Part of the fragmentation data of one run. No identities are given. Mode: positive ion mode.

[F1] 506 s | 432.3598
98.9851 (12);
151.0742 (17);
152.0825 (13);
164.0851 (25);
165.0878 (6);
189.0914 (11);
191.1074 (100);
192.1111 (12);
414.3548 (6);
432.3591 (62)

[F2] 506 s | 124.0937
83.0615 (100)

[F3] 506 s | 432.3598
98.9833 (54);
135.0832 (13);
152.0845 (10);
164.0818 (30);
189.0905 (20);
191.1081 (92);
267.1767 (10);
414.3428 (15);
430.3786 (9);
432.3593 (100)

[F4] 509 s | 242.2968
85.1010 (100);
108.0460 (18);
149.1231 (18)

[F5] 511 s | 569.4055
87.0425 (8);
109.1027 (6);
115.1094 (12);
173.1505 (7);
185.1335 (11);
214.1539 (10);
445.3139 (7);
517.0905 (11);
566.5751 (7);
569.4052 (100)

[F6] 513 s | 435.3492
98.9832 (100);
109.0994 (6);
116.9949 (15);
169.1969 (5);
186.0112 (6);
195.0005 (6);
198.9944 (4);
213.0078 (5);
357.1861 (4);
433.2939 (11)

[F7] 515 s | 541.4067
87.0422 (10);
158.0802 (7);
191.1297 (6);
215.1464 (5);
283.2904 (10);
311.3058 (8);
355.0701 (5);
539.4005 (10);
539.5111 (9);
541.4108 (100)

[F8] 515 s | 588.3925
89.0590 (12);
115.0764 (15);
117.0904 (41);
175.1320 (26);
227.2014 (50);
228.2016 (9);
233.1748 (12);
558.0238 (9);
586.4180 (14);
588.3888 (100)

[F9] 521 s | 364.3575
87.0435 (12);
117.0930 (4);
139.0723 (5);
169.1932 (4);
203.1331 (5);
277.1942 (4);
308.2559 (4);
308.2885 (5);
362.3439 (7);
364.3586 (100)

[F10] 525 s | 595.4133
86.0587 (27);
116.0891 (23);
117.0929 (37);
171.1399 (28);
216.1585 (24);
255.2354 (100);
310.3176 (41);
592.4734 (28);
593.5471 (30);
593.6000 (50)

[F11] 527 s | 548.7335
87.0457 (62);
117.0889 (100);
146.1115 (49);
171.1360 (48);
175.1351 (64);
233.1740 (60);
255.2244 (25);
282.2819 (27);
545.3701 (39);
546.4129 (27)

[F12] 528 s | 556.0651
87.0434 (8);
108.0859 (10);
117.0899 (30);
186.1231 (19);
215.1491 (7);
233.1728 (10);
270.6986 (6);
485.3740 (8);
553.4088 (100);
554.4145 (64)

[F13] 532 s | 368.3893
135.0983 (7);
183.1892 (11);
247.1674 (6);
264.9752 (4);
281.0393 (4);
297.1650 (5);
299.0749 (7);
307.1341 (6);
321.1293 (4);
368.3928 (100)

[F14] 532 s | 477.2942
98.9846 (100);
114.0525 (9);
116.9963 (15);
166.0917 (11);
253.0465 (13);
298.2330 (12);
365.1776 (22);
366.1719 (10);
421.2326 (10);
435.3593 (9)

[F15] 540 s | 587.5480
85.1005 (8);
117.0902 (15);
160.1104 (8);
284.2952 (8);
286.3051 (8);
287.9476 (9);
557.9968 (9);
566.5504 (17);
585.4845 (8);
587.5519 (100)

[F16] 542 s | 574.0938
99.0818 (28);
117.0928 (76);
118.0940 (21);
146.1123 (24);
175.1335 (100);
215.1449 (32);
233.1787 (45);
235.1697 (24);
291.2169 (23);
503.3174 (19)

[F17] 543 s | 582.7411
117.0904 (41);
175.1320 (21);
266.2883 (20);
282.2788 (35);
284.2938 (20);
546.5235 (22);
564.5414 (45);
580.3918 (100);
580.5519 (21);
580.8830 (41)

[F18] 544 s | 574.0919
87.0451 (24);
115.0764 (26);
117.0900 (100);
157.1044 (20);
175.1124 (20);
175.1338 (54);
186.1268 (31);
215.1438 (43);
233.1750 (29);
291.2213 (26)

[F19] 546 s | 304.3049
80.0487 (5);
245.0946 (4);
249.1101 (4);
275.0808 (4);
304.3009 (100)

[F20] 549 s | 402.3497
83.0854 (6);
136.0501 (5);
137.0614 (52);
138.0660 (18);
149.0960 (6);
150.0692 (5);
177.0903 (30);
178.0943 (7);
400.3212 (6);
402.3500 (100)

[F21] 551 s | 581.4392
579.5478 (1);
581.4390 (100)

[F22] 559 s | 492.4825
98.9846 (75);
116.9949 (50);
236.2356 (30);
241.2390 (25);
254.2205 (24);
264.2652 (100);
265.2682 (42);
312.2843 (29);
359.2495 (43);
435.3579 (25)

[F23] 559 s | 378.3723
95.0845 (5);
123.1159 (4);
150.1137 (4);
169.1873 (4);
255.2067 (6);
361.2952 (3);
376.2638 (3);
378.3757 (100)

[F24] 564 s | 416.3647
122.0722 (3);
150.0673 (9);
151.0754 (68);
152.0831 (7);
163.1133 (2);
164.0791 (2);
177.0889 (5);
191.1078 (17);
205.1243 (5);
416.3642 (100)

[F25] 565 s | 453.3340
86.0589 (8);
149.1340 (7);
187.0371 (100);
188.0375 (12);
205.0495 (8);
254.2533 (7);
401.4066 (6);
420.3648 (7);
450.2062 (9);
451.3849 (11)

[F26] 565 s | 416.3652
123.0809 (3);
150.0676 (11);
151.0753 (64);
152.0800 (10);
163.0750 (2);
177.0906 (6);
191.1075 (16);
192.1124 (2);
205.1214 (5);
416.3642 (100)

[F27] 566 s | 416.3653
122.0728 (2);
123.0792 (3);
150.0679 (11);
151.0756 (63);
152.0797 (9);
164.0844 (1);
177.0900 (5);
191.1063 (14);
205.1210 (5);
416.3650 (100)

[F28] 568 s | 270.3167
83.0843 (7);
85.1024 (5);
90.0529 (8);
95.0498 (5);
143.0873 (4);
195.1892 (5);
270.3171 (100)

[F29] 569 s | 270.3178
134.1035 (3);
147.1180 (4);
226.2533 (4);
235.2082 (4);
251.1693 (5);
268.2626 (4);
270.3152 (100)

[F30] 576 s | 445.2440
85.0610 (8);
107.9663 (8);
165.0880 (7);
299.7743 (9);
306.1602 (9);
361.3563 (8);
399.2367 (9);
443.2727 (10);
443.3377 (15);
445.2386 (100)

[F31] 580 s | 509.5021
133.0878 (18);
183.1342 (10);
253.2624 (17);
254.2465 (79);
271.2734 (20);
281.2946 (14);
282.2822 (75);
326.8229 (12);
506.3412 (21);
509.5091 (100)

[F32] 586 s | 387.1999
149.1326 (4);
187.0753 (4);
278.0428 (5);
339.3387 (10);
341.1900 (7);
341.9748 (5);
372.2283 (6);
385.2593 (30);
385.3398 (5);
387.2003 (100)

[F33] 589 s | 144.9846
103.9612 (6);
121.9654 (100);
122.9736 (2);
123.9645 (4);
131.9632 (18);
144.9820 (37)

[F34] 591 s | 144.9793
103.9483 (3);
121.9661 (100);
131.9609 (12)

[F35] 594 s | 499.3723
133.0240 (39);
223.1191 (6);
264.2655 (8);
308.2087 (7);
376.2348 (7);
495.5813 (7);
496.3978 (8);
497.3204 (10);
497.5699 (6);
499.3741 (100)

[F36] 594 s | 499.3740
87.0455 (10);
93.0714 (5);
133.0234 (33);
133.1050 (5);
175.1503 (6);
201.1226 (6);
457.2768 (13);
475.3948 (6);
496.4200 (7);
499.3726 (100)

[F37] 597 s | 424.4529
102.0908 (2);
138.1293 (2);
177.0912 (2);
195.1198 (2);
200.2004 (3);
385.0000 (2);
395.2303 (2);
422.3873 (2);
422.4528 (2);
424.4536 (100)

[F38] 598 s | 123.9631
83.0608 (28);
123.9621 (100)

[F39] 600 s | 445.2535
97.1024 (54);
180.1052 (51);
205.1043 (54);
206.8797 (39);
307.1186 (44);
309.1036 (44);
331.9802 (56);
399.2313 (99);
443.2994 (100);
443.3334 (89)

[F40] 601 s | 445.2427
180.0730 (11);
269.2252 (9);
319.0504 (9);
341.1976 (18);
399.2310 (17);
401.1548 (9);
443.2908 (31);
443.3311 (40);
443.4274 (9);
445.2431 (100)

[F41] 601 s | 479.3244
98.9840 (70);
116.9941 (13);
153.9631 (11);
251.1561 (9);
271.1516 (9);
311.1272 (9);
351.0079 (9);
477.2749 (9);
477.4080 (11);
479.3196 (100)

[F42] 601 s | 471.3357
187.0482 (67);
207.1012 (42);
262.8046 (40);
277.2155 (58);
336.9863 (42);
338.2649 (84);
363.7812 (44);
430.3829 (100);
469.2187 (51);
469.3275 (58)

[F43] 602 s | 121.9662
104.9594 (7);
121.9667 (100)

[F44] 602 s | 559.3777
87.0451 (7);
261.1721 (7);
264.2753 (11);
425.4283 (9);
457.2695 (7);
469.3103 (6);
515.3056 (9);
534.1974 (7);
545.2622 (7);
559.3846 (100)

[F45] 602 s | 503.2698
149.1368 (67);
242.2535 (50);
294.2171 (57);
428.2165 (100);
437.1931 (50);
438.2184 (62);
457.2756 (64);
458.2819 (57);
500.4899 (90);
501.3844 (81)

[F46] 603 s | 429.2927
115.0760 (7);
123.9438 (6);
165.0811 (13);
219.1405 (7);
266.9801 (6);
289.1866 (6);
318.3182 (7);
408.3547 (7);
414.3061 (5);
427.3018 (100)

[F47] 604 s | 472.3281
98.9853 (13);
358.2311 (12);
370.1189 (21);
398.4062 (13);
406.3255 (11);
451.3465 (15);
455.4337 (21);
470.3569 (20);
470.4044 (35);
472.3271 (100)

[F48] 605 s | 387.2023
221.0065 (4);
283.1531 (11);
312.3262 (5);
324.3206 (4);
335.8618 (10);
341.1899 (4);
352.0997 (5);
385.2505 (13);
385.2993 (9);
387.2008 (100)

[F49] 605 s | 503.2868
213.0402 (4);
218.0948 (4);
223.1663 (4);
261.0688 (4);
437.1889 (4);
441.2739 (4);
457.2820 (14);
458.2844 (16);
501.3601 (9);
503.2809 (100)

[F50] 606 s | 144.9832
121.9658 (100);
123.9701 (4);
131.9567 (10);
133.9599 (3);
144.9800 (22)

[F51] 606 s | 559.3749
87.0452 (16);
124.0882 (23);
167.0686 (8);
264.1823 (10);
267.2883 (8);
516.3181 (13);
556.4537 (15);
557.3670 (17);
557.5058 (13);
559.3816 (100)

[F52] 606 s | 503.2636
141.0934 (54);
145.0814 (47);
157.1000 (44);
266.2839 (36);
282.3245 (35);
354.2311 (40);
439.8295 (35);
457.2745 (100);
458.3492 (49);
501.3220 (86)

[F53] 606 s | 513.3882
133.0208 (6);
147.0401 (19);
181.1948 (6);
257.3029 (6);
469.2887 (9);
510.3672 (7);
510.8520 (5);
511.2686 (9);
511.3855 (7);
513.3892 (100)

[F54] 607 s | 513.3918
133.0883 (6);
147.0100 (5);
147.0387 (17);
270.2412 (6);
282.2910 (4);
297.2529 (5);
510.3890 (5);
511.1870 (4);
511.3618 (6);
513.3885 (100)

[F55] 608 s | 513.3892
147.0393 (17);
228.2082 (4);
311.1703 (4);
327.1977 (5);
424.9604 (3);
469.3152 (4);
510.3946 (4);
511.3405 (4);
511.3953 (10);
513.3923 (100)

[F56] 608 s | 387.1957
139.0834 (4);
221.1331 (4);
227.0894 (4);
283.1562 (4);
339.3533 (7);
341.1933 (6);
385.1378 (5);
385.2437 (13);
385.2819 (10);
387.1989 (100)

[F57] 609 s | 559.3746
140.0729 (11);
181.9455 (6);
234.2304 (6);
515.3121 (10);
556.3735 (6);
556.4322 (9);
557.3451 (6);
557.3965 (8);
557.4616 (6);
559.3792 (100)

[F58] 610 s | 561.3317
110.0985 (10);
226.1152 (8);
264.2713 (21);
267.0657 (9);
346.1991 (9);
515.3150 (9);
519.0304 (8);
558.8558 (8);
559.3849 (100);
559.5095 (35)

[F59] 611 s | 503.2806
84.0476 (5);
267.2733 (8);
283.2687 (5);
341.0387 (7);
409.3556 (7);
457.2838 (13);
500.4324 (8);
501.3370 (10);
501.3912 (17);
503.2820 (100)

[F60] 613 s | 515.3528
158.9980 (7);
215.1422 (4);
257.8378 (5);
284.2768 (4);
405.3914 (4);
425.1538 (5);
467.3427 (4);
512.3678 (5);
513.3864 (16);
515.3530 (100)

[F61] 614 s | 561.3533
158.9687 (8);
225.1106 (11);
254.1425 (9);
269.2151 (8);
300.3238 (7);
381.1829 (9);
515.3160 (15);
520.9521 (10);
559.3792 (100);
559.5178 (36)

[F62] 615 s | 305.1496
133.9767 (60);
212.2380 (42);
285.2967 (70);
303.0943 (63);
303.1452 (100)

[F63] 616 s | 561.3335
140.0427 (7);
150.1437 (6);
226.9605 (9);
231.2014 (6);
411.2870 (7);
515.3312 (13);
516.3155 (7);
559.2902 (6);
559.3809 (100);
559.5159 (31)

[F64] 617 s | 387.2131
133.0836 (27);
187.1446 (24);
271.0903 (20);
304.9838 (30);
323.1318 (21);
341.1943 (49);
342.2039 (30);
368.3938 (19);
385.2553 (100);
385.2885 (81)

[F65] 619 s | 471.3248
87.0477 (6);
98.9811 (5);
119.0869 (5);
123.0419 (5);
163.1497 (5);
259.0295 (4);
410.3441 (6);
445.9677 (6);
468.4058 (5);
471.3286 (100)

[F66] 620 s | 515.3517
231.0875 (6);
394.9328 (4);
500.4354 (6);
504.0326 (4);
512.4683 (6);
512.5109 (6);
513.3497 (4);
513.4028 (6);
513.4951 (4);
515.3539 (100)

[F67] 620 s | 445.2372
231.1653 (5);
263.0241 (5);
297.1966 (5);
352.6771 (8);
353.1787 (5);
399.2327 (5);
400.2400 (5);
443.2951 (10);
443.3302 (17);
445.2405 (100)

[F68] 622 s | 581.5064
87.0450 (10);
163.1181 (7);
284.9582 (5);
456.4213 (66);
457.4154 (11);
560.4325 (6);
563.4819 (6);
564.4973 (7);
579.3536 (5);
581.5078 (100)

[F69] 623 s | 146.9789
104.0740 (7);
123.9642 (100);
124.0138 (5);
133.9565 (16);
146.9803 (17)

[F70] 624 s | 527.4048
99.1185 (3);
115.0759 (3);
121.0992 (3);
161.0550 (29);
177.1164 (3);
523.5922 (4);
524.6072 (12);
525.1991 (3);
525.2996 (10);
527.4066 (100)

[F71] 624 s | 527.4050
133.0323 (4);
161.0573 (21);
179.0641 (6);
242.1023 (4);
358.7955 (3);
466.2468 (3);
524.3336 (5);
524.6155 (5);
525.2929 (9);
527.4055 (100)

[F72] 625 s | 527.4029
89.0585 (4);
90.9762 (4);
121.0489 (6);
147.0437 (4);
161.0540 (35);
284.2674 (3);
411.3142 (5);
481.3803 (4);
525.5433 (4);
527.4030 (100)

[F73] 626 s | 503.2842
90.9777 (11);
156.9918 (6);
319.1390 (6);
353.2287 (6);
391.2298 (5);
421.2325 (5);
442.1563 (7);
457.2688 (14);
500.3727 (5);
503.2823 (100)

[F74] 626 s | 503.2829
171.0592 (3);
255.2289 (6);
400.2400 (4);
423.3672 (4);
457.2778 (22);
458.2791 (6);
466.7655 (6);
501.3256 (11);
501.3820 (6);
503.2807 (100)

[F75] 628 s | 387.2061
179.1512 (14);
278.1218 (15);
283.1494 (19);
295.1801 (14);
310.8817 (15);
317.1978 (23);
341.1946 (19);
385.2214 (15);
385.2581 (100);
385.3439 (20)

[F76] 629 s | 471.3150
133.9787 (39);
142.0560 (39);
191.1676 (33);
192.9481 (32);
293.1284 (49);
300.9723 (50);
406.3292 (32);
427.2786 (100);
453.4137 (56);
469.2987 (68)

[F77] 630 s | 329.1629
90.9777 (46);
166.1607 (66);
235.8925 (46);
236.8870 (44);
241.1080 (51);
282.0865 (49);
283.1562 (100);
310.1765 (67);
327.0789 (51);
327.2564 (52)

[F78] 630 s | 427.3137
123.1164 (100);
172.1312 (56);
200.1434 (59);
293.1973 (59);
303.1294 (53);
425.1860 (59);
425.2652 (66)

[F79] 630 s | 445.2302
180.1165 (42);
251.0494 (33);
293.2281 (39);
297.7953 (61);
341.1998 (63);
399.2399 (100);
427.3625 (37);
443.2590 (41);
443.2974 (95);
443.3389 (74)

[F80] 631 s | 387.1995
223.0862 (3);
283.1488 (7);
311.2927 (3);
341.1770 (6);
342.1914 (7);
371.2307 (7);
377.9776 (4);
385.2168 (3);
385.2538 (26);
387.1945 (100)

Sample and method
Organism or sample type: Homo sapiens
Instrument: maXis
Study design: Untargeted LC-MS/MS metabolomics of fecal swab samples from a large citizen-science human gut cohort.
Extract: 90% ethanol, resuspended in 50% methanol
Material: feces
Clinical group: healthy
Title: AmericanGut3K dataset
